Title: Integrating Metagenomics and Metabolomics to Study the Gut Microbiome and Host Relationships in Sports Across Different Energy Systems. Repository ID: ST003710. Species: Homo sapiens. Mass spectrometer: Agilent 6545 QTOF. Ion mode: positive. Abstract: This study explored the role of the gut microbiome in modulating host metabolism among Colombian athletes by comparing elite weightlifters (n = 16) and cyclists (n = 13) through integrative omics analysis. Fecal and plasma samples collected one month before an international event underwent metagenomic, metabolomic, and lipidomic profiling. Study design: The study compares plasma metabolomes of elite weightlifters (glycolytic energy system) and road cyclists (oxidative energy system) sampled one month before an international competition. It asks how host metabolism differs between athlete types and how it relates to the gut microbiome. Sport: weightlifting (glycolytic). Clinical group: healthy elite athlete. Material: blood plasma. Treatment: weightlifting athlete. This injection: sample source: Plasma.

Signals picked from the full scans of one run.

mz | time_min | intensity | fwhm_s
1069.719 | 13.22 | 8.1e4 | 5
184.073 | 13.22 | 5.9e4 | 6
104.107 | 13.22 | 5.5e4 | 7
562.328 | 13.22 | 4.4e4 | 7
506.362 | 13.22 | 2.2e4 | 5
1058.720 | 13.22 | 1.8e4 | 4
552.332 | 13.22 | 1.7e4 | 5
814.013 | 13.22 | 1.3e4 | 4
1074.194 | 13.22 | 1.2e4 | 4
1075.695 | 13.22 | 1.1e4 | 4
626.297 | 13.22 | 9.3e3 | 7
546.354 | 13.24 | 1.9e5 | 8
646.280 | 13.27 | 8.9e3 | 10
257.190 | 13.31 | 2.2e4 | 6
550.388 | 13.50 | 4.5e4 | 5
185.117 | 13.52 | 4.3e4 | 5
139.112 | 13.52 | 3.0e4 | 5
121.101 | 13.52 | 1.5e4 | 6
309.204 | 13.52 | 1.2e4 | 10
111.117 | 13.60 | 2.7e4 | 6
466.330 | 13.60 | 1.6e4 | 5
69.070 | 13.60 | 1.2e4 | 5
510.393 | 13.69 | 4.9e4 | 6
508.377 | 13.70 | 2.5e4 | 6
521.421 | 13.70 | 2.0e4 | 4
336.327 | 13.75 | 1.3e4 | 7
325.180 | 13.75 | 9.5e3 | 5
388.394 | 13.87 | 8.8e3 | 5
485.290 | 13.88 | 1.6e4 | 5
507.366 | 13.90 | 8.9e3 | 11
805.556 | 13.93 | 1.4e4 | 48
782.629 | 13.98 | 3.4e4 | 7
804.553 | 14.00 | 2.8e4 | 48
538.388 | 14.05 | 1.0e4 | 6
485.292 | 14.07 | 1.2e6 | 5
133.101 | 14.07 | 3.2e5 | 4
507.273 | 14.07 | 3.2e5 | 6
502.318 | 14.07 | 2.8e5 | 4
523.247 | 14.07 | 2.1e5 | 6
189.112 | 14.07 | 1.8e5 | 4
986.601 | 14.07 | 1.6e5 | 4
337.202 | 14.07 | 1.5e5 | 4
149.096 | 14.07 | 1.5e5 | 4
171.102 | 14.07 | 1.3e5 | 4
991.556 | 14.07 | 1.0e5 | 4
530.349 | 14.07 | 4.3e4 | 6
127.075 | 14.07 | 4.0e4 | 4
104.062 | 14.07 | 3.6e4 | 4
153.091 | 14.07 | 3.4e4 | 4
1007.530 | 14.07 | 3.3e4 | 4
111.080 | 14.07 | 2.8e4 | 4
351.181 | 14.07 | 2.6e4 | 4
516.333 | 14.07 | 2.3e4 | 6
319.191 | 14.07 | 2.0e4 | 5
105.070 | 14.07 | 1.8e4 | 5
85.065 | 14.07 | 1.8e4 | 5
467.280 | 14.07 | 1.7e4 | 4
147.081 | 14.07 | 1.5e4 | 4
586.375 | 14.07 | 1.3e4 | 4
103.054 | 14.07 | 1.2e4 | 4
340.395 | 14.07 | 1.2e4 | 7
129.091 | 14.07 | 1.1e4 | 4
487.340 | 14.07 | 1.0e4 | 6
125.096 | 14.07 | 1.0e4 | 5
118.086 | 14.08 | 1.3e4 | 31
223.064 | 14.11 | 1.3e4 | 4
481.351 | 14.15 | 2.0e4 | 4
281.248 | 14.15 | 1.1e4 | 5
75.945 | 14.18 | 1.1e4 | 115
223.064 | 14.20 | 1.3e4 | 5
407.353 | 14.20 | 1.0e4 | 4
658.511 | 14.20 | 9.2e3 | 8
389.342 | 14.20 | 8.7e3 | 5
352.322 | 14.21 | 1.3e4 | 7
279.232 | 14.23 | 1.1e4 | 5
614.485 | 14.23 | 1.0e4 | 8
570.458 | 14.28 | 8.9e3 | 10
507.366 | 14.30 | 1.2e4 | 5
427.304 | 14.31 | 2.0e4 | 5
526.432 | 14.31 | 9.7e3 | 9
98.961 | 14.35 | 1.5e4 | 177
149.023 | 14.44 | 3.6e4 | 6
398.233 | 14.44 | 3.1e4 | 5
489.356 | 14.44 | 1.0e4 | 6
509.382 | 14.51 | 2.2e4 | 4
256.264 | 14.53 | 1.2e4 | 4
672.491 | 14.56 | 9.0e3 | 8
628.464 | 14.64 | 1.1e4 | 5
572.454 | 14.66 | 1.0e4 | 6
311.164 | 14.68 | 2.1e4 | 8
310.311 | 14.69 | 1.2e4 | 5
584.438 | 14.71 | 1.3e4 | 5
759.630 | 14.73 | 2.2e4 | 11
782.572 | 14.74 | 5.7e5 | 95
675.545 | 14.74 | 1.3e5 | 33
804.553 | 14.74 | 9.1e4 | 10
786.658 | 14.74 | 2.9e4 | 7
697.527 | 14.74 | 2.3e4 | 11
540.412 | 14.79 | 1.2e4 | 7
313.274 | 14.81 | 1.9e4 | 4
379.228 | 14.84 | 8.9e3 | 5
509.383 | 14.86 | 1.2e4 | 5
496.385 | 14.87 | 1.4e4 | 5
368.426 | 14.89 | 8.5e4 | 7
269.227 | 14.89 | 1.1e4 | 4
282.280 | 14.89 | 1.1e4 | 5
552.403 | 14.91 | 1.8e4 | 6
757.621 | 14.94 | 1.0e4 | 134
452.359 | 14.96 | 1.4e4 | 5
408.334 | 15.06 | 9.4e3 | 5
313.275 | 15.09 | 6.7e4 | 5
239.237 | 15.09 | 3.3e4 | 5
353.267 | 15.09 | 1.9e4 | 5
257.248 | 15.09 | 1.8e4 | 5
109.101 | 15.09 | 1.4e4 | 7
691.530 | 15.09 | 1.3e4 | 5
95.086 | 15.09 | 1.2e4 | 5
507.366 | 15.09 | 1.0e4 | 4
331.285 | 15.09 | 9.6e3 | 4
336.327 | 15.10 | 1.3e4 | 10
376.319 | 15.10 | 1.1e4 | 4
535.398 | 15.12 | 1.1e4 | 7
780.554 | 15.14 | 1.7e5 | 5
804.553 | 15.14 | 1.5e5 | 5
725.559 | 15.14 | 1.4e5 | 6
830.568 | 15.14 | 7.6e4 | 6
754.539 | 15.14 | 3.4e4 | 7
337.168 | 15.14 | 3.0e4 | 4
778.537 | 15.14 | 2.8e4 | 5
816.589 | 15.14 | 2.2e4 | 5
790.574 | 15.14 | 2.2e4 | 7
697.527 | 15.14 | 1.8e4 | 5
764.560 | 15.14 | 1.6e4 | 29
856.585 | 15.14 | 1.6e4 | 6
820.527 | 15.14 | 1.5e4 | 7
741.532 | 15.14 | 1.1e4 | 41
281.248 | 15.14 | 1.1e4 | 5
788.559 | 15.14 | 1.1e4 | 10
263.237 | 15.14 | 1.1e4 | 4
814.574 | 15.14 | 9.0e3 | 5
808.585 | 15.15 | 2.9e5 | 97
756.555 | 15.15 | 7.4e4 | 85
792.591 | 15.15 | 2.9e4 | 174
732.555 | 15.17 | 7.0e4 | 92
825.484 | 15.29 | 9.1e3 | 43
703.577 | 15.32 | 6.5e5 | 53
281.248 | 15.32 | 9.7e3 | 6
703.634 | 15.37 | 5.8e4 | 60
701.561 | 15.50 | 3.5e5 | 28
371.101 | 15.52 | 2.2e4 | 4
723.543 | 15.53 | 3.1e4 | 26
184.074 | 15.55 | 4.7e4 | 96
807.575 | 15.57 | 4.5e5 | 63
806.573 | 15.62 | 8.8e5 | 65
732.607 | 15.62 | 1.3e4 | 97
521.421 | 15.63 | 1.4e4 | 11
806.637 | 15.67 | 7.7e4 | 89
469.390 | 15.81 | 7.9e4 | 4
491.371 | 15.81 | 2.5e4 | 4
433.368 | 15.81 | 1.8e4 | 4
731.605 | 15.81 | 1.8e4 | 119
415.358 | 15.81 | 1.2e4 | 4
451.379 | 15.81 | 9.3e3 | 4
379.285 | 15.83 | 1.0e4 | 4
321.316 | 15.86 | 2.9e4 | 9
339.382 | 15.88 | 2.1e4 | 9
422.304 | 15.88 | 1.8e4 | 9
521.421 | 15.90 | 8.1e4 | 9
834.602 | 15.90 | 6.8e4 | 99
561.414 | 15.90 | 3.6e4 | 8
844.527 | 15.90 | 1.7e4 | 52
503.410 | 15.90 | 1.6e4 | 8
780.554 | 15.91 | 4.3e5 | 6
828.554 | 15.91 | 1.8e5 | 6
804.554 | 15.91 | 6.3e4 | 6
724.544 | 15.91 | 1.7e4 | 6
816.589 | 15.91 | 1.4e4 | 6
766.537 | 15.91 | 1.3e4 | 11
354.195 | 15.91 | 1.0e4 | 4
857.588 | 15.91 | 9.0e3 | 6
406.330 | 15.93 | 1.6e5 | 8
801.554 | 15.93 | 8.8e4 | 8
219.175 | 15.93 | 2.9e4 | 9
360.325 | 15.93 | 1.3e4 | 8
338.344 | 15.95 | 9.1e5 | 9
384.348 | 15.95 | 2.7e4 | 9
744.556 | 15.98 | 3.8e4 | 63
563.430 | 16.00 | 6.1e4 | 4
281.248 | 16.00 | 3.7e4 | 4
474.314 | 16.00 | 9.6e3 | 4
809.648 | 16.01 | 1.1e4 | 4
734.568 | 16.05 | 1.5e4 | 142
745.559 | 16.06 | 1.6e4 | 62
813.620 | 16.08 | 2.3e4 | 120
469.389 | 16.08 | 2.1e4 | 5
696.652 | 16.08 | 1.2e4 | 22
577.484 | 16.10 | 2.5e4 | 6
746.604 | 16.10 | 1.2e4 | 160
828.554 | 16.11 | 1.7e5 | 5
725.558 | 16.11 | 9.3e4 | 5
723.542 | 16.11 | 2.5e4 | 5
822.543 | 16.11 | 1.8e4 | 8
856.583 | 16.11 | 1.7e4 | 7
816.590 | 16.11 | 1.6e4 | 6
818.601 | 16.11 | 1.4e4 | 8
754.537 | 16.11 | 1.4e4 | 7
824.555 | 16.11 | 1.1e4 | 10
820.618 | 16.11 | 1.1e4 | 160
848.554 | 16.11 | 9.7e3 | 11
523.436 | 16.11 | 9.3e3 | 4
780.555 | 16.13 | 8.5e5 | 5
832.585 | 16.13 | 1.2e5 | 8
796.527 | 16.13 | 7.5e4 | 7
804.553 | 16.13 | 6.2e4 | 5
796.587 | 16.13 | 2.7e4 | 39
796.619 | 16.13 | 2.6e4 | 39
752.523 | 16.13 | 1.7e4 | 5
339.183 | 16.13 | 1.3e4 | 5
467.374 | 16.13 | 1.1e4 | 4
575.468 | 16.13 | 1.0e4 | 5
833.646 | 16.13 | 1.0e4 | 11
854.571 | 16.13 | 9.9e3 | 7
778.538 | 16.13 | 9.7e3 | 5
810.603 | 16.14 | 2.7e5 | 99
796.615 | 16.14 | 2.6e4 | 92
836.615 | 16.14 | 1.7e4 | 169
786.659 | 16.16 | 3.6e4 | 16
495.406 | 16.16 | 9.0e3 | 5
811.666 | 16.18 | 2.7e4 | 139
813.682 | 16.19 | 1.0e4 | 203
785.650 | 16.23 | 3.5e4 | 93
281.248 | 16.24 | 3.9e4 | 4
563.430 | 16.24 | 3.1e4 | 4
810.660 | 16.24 | 3.1e4 | 7
310.311 | 16.24 | 2.3e4 | 5
299.259 | 16.24 | 8.9e3 | 4
381.301 | 16.26 | 1.1e4 | 5
785.591 | 16.28 | 2.7e5 | 86
759.642 | 16.28 | 9.0e4 | 126
784.648 | 16.28 | 5.7e4 | 82
518.370 | 16.28 | 1.6e4 | 5
577.483 | 16.28 | 1.1e4 | 15
419.317 | 16.28 | 1.1e4 | 33
758.575 | 16.29 | 1.5e6 | 132
601.440 | 16.29 | 1.3e4 | 5
523.436 | 16.29 | 9.8e3 | 5
495.406 | 16.29 | 8.8e3 | 5
786.660 | 16.33 | 3.4e4 | 47
731.543 | 16.33 | 2.5e4 | 46
575.468 | 16.33 | 1.3e4 | 5
593.478 | 16.33 | 1.3e4 | 6
579.427 | 16.34 | 1.8e4 | 5
772.619 | 16.38 | 1.1e4 | 79
480.390 | 16.38 | 8.8e3 | 5
557.414 | 16.39 | 1.5e4 | 6
730.540 | 16.41 | 5.6e4 | 44
535.401 | 16.44 | 1.4e4 | 6
494.568 | 16.44 | 1.2e4 | 6
336.327 | 16.49 | 1.7e4 | 5
647.514 | 16.49 | 1.4e4 | 14
523.437 | 16.49 | 1.0e4 | 7
513.388 | 16.49 | 9.0e3 | 5
640.589 | 16.51 | 4.2e4 | 6
495.406 | 16.51 | 9.3e3 | 4
406.330 | 16.52 | 1.3e4 | 7
341.307 | 16.52 | 1.2e4 | 4
340.357 | 16.54 | 1.6e4 | 7
577.484 | 16.54 | 1.3e4 | 6
772.588 | 16.56 | 3.0e4 | 144
666.605 | 16.56 | 1.3e4 | 8
610.579 | 16.57 | 2.0e4 | 5
484.343 | 16.59 | 1.5e4 | 4
563.429 | 16.59 | 1.4e4 | 6
760.585 | 16.61 | 5.9e5 | 125
416.353 | 16.61 | 2.2e4 | 5
531.409 | 16.61 | 2.1e4 | 13
628.196 | 16.62 | 1.7e4 | 4
773.591 | 16.62 | 1.4e4 | 144
371.102 | 16.62 | 1.3e4 | 5
629.197 | 16.62 | 1.2e4 | 3
730.594 | 16.66 | 3.4e4 | 42
366.374 | 16.67 | 2.7e4 | 7
758.685 | 16.69 | 2.1e4 | 24
797.611 | 16.71 | 1.0e4 | 10
729.592 | 16.72 | 6.2e4 | 50
793.594 | 16.72 | 1.6e4 | 170
270.316 | 16.72 | 1.3e4 | 160
762.593 | 16.76 | 4.9e4 | 125
744.588 | 16.76 | 1.9e4 | 132
789.618 | 16.76 | 1.7e4 | 204
595.494 | 16.77 | 2.2e4 | 5
772.620 | 16.79 | 1.1e4 | 88
761.589 | 16.80 | 2.0e5 | 125
700.558 | 16.80 | 1.4e4 | 5
746.570 | 16.80 | 1.1e4 | 111
568.430 | 16.82 | 8.6e4 | 4
521.423 | 16.84 | 1.1e4 | 3
656.532 | 16.85 | 1.4e4 | 6
612.507 | 16.89 | 1.6e4 | 5
802.538 | 16.89 | 1.0e4 | 29
814.627 | 16.89 | 1.0e4 | 178
298.348 | 16.90 | 2.4e4 | 183
407.389 | 16.90 | 1.6e4 | 4
465.392 | 16.90 | 9.2e3 | 4
663.456 | 16.92 | 2.7e5 | 24
568.479 | 16.92 | 2.0e4 | 5
591.460 | 16.92 | 1.2e4 | 7
685.437 | 16.92 | 1.1e4 | 23
880.479 | 16.94 | 2.3e4 | 50
764.541 | 16.94 | 2.2e4 | 24
680.482 | 16.95 | 3.3e4 | 24
524.453 | 16.95 | 1.8e4 | 5
366.374 | 16.95 | 1.5e4 | 7
708.513 | 16.95 | 1.2e4 | 20
756.556 | 16.97 | 6.4e4 | 47
726.571 | 16.97 | 9.0e3 | 6
615.461 | 16.99 | 1.6e4 | 5
480.427 | 16.99 | 1.6e4 | 5
593.478 | 16.99 | 1.3e4 | 13
547.435 | 16.99 | 1.2e4 | 5
436.401 | 16.99 | 9.0e3 | 5
986.256 | 17.00 | 1.2e4 | 61
419.374 | 17.00 | 1.0e4 | 6
682.547 | 17.00 | 9.4e3 | 6
522.599 | 17.02 | 2.0e4 | 7
375.348 | 17.02 | 1.1e4 | 5
673.530 | 17.04 | 2.2e4 | 20
520.437 | 17.05 | 7.4e4 | 14
566.413 | 17.05 | 5.8e4 | 5
638.522 | 17.05 | 1.4e4 | 5
565.404 | 17.05 | 1.0e4 | 5
617.476 | 17.07 | 9.1e4 | 9
595.495 | 17.07 | 6.5e4 | 6
577.484 | 17.07 | 6.1e4 | 7
559.473 | 17.07 | 1.5e4 | 8
633.452 | 17.07 | 1.1e4 | 9
304.301 | 17.09 | 1.9e4 | 171
279.232 | 17.09 | 1.6e4 | 17
594.494 | 17.09 | 1.5e4 | 5
584.264 | 17.10 | 5.4e5 | 5
585.270 | 17.10 | 4.7e5 | 5
299.140 | 17.10 | 4.0e5 | 5
581.240 | 17.10 | 7.5e4 | 5
283.108 | 17.10 | 7.5e4 | 5
610.185 | 17.10 | 5.3e4 | 19
583.255 | 17.10 | 3.7e4 | 5
1042.688 | 17.10 | 3.3e4 | 5
286.131 | 17.10 | 2.7e4 | 7
607.253 | 17.10 | 2.3e4 | 5
603.222 | 17.10 | 1.9e4 | 5
241.097 | 17.10 | 1.4e4 | 5
295.108 | 17.10 | 8.9e3 | 5
983.259 | 17.12 | 3.8e4 | 62
550.468 | 17.12 | 1.3e4 | 5
668.620 | 17.13 | 5.9e4 | 8
355.070 | 17.13 | 9.1e3 | 29
506.441 | 17.15 | 1.1e4 | 6
982.259 | 17.17 | 4.0e4 | 66
757.559 | 17.17 | 2.8e4 | 47
828.553 | 17.17 | 1.5e4 | 7
332.332 | 17.17 | 1.3e4 | 161
802.538 | 17.17 | 1.2e4 | 6
740.641 | 17.17 | 9.5e3 | 59
766.576 | 17.18 | 5.2e4 | 67
689.561 | 17.18 | 4.1e4 | 51
984.258 | 17.18 | 3.6e4 | 59
575.468 | 17.18 | 1.8e4 | 6
557.457 | 17.18 | 1.1e4 | 6
797.531 | 17.18 | 1.0e4 | 24
830.567 | 17.18 | 9.0e3 | 6
519.403 | 17.20 | 1.9e4 | 4
694.636 | 17.20 | 1.1e4 | 8
638.610 | 17.22 | 2.8e4 | 7
923.293 | 17.22 | 1.5e4 | 61
922.292 | 17.28 | 1.6e4 | 58
121.051 | 17.32 | 2.2e4 | 161
776.234 | 17.32 | 9.8e3 | 5
777.234 | 17.33 | 9.3e3 | 5
149.024 | 17.35 | 2.1e5 | 4
121.029 | 17.35 | 1.9e4 | 4
391.285 | 17.35 | 1.5e4 | 6
413.267 | 17.35 | 1.3e4 | 4
854.573 | 17.35 | 1.2e4 | 22
167.034 | 17.35 | 1.1e4 | 4
568.428 | 17.35 | 9.1e3 | 5
924.287 | 17.38 | 1.9e4 | 45
778.540 | 17.38 | 1.4e4 | 44
473.319 | 17.40 | 1.2e4 | 4
547.521 | 17.42 | 1.1e4 | 10
782.687 | 17.46 | 1.9e4 | 15
904.478 | 17.48 | 1.8e4 | 39
339.381 | 17.51 | 3.1e4 | 7
776.232 | 17.51 | 9.9e3 | 5
338.344 | 17.53 | 1.3e6 | 6
675.678 | 17.53 | 1.1e5 | 4
321.316 | 17.53 | 5.1e4 | 4
303.305 | 17.53 | 1.1e4 | 5
114.091 | 17.53 | 9.6e3 | 4
240.233 | 17.53 | 9.5e3 | 4
282.280 | 17.53 | 8.9e3 | 4
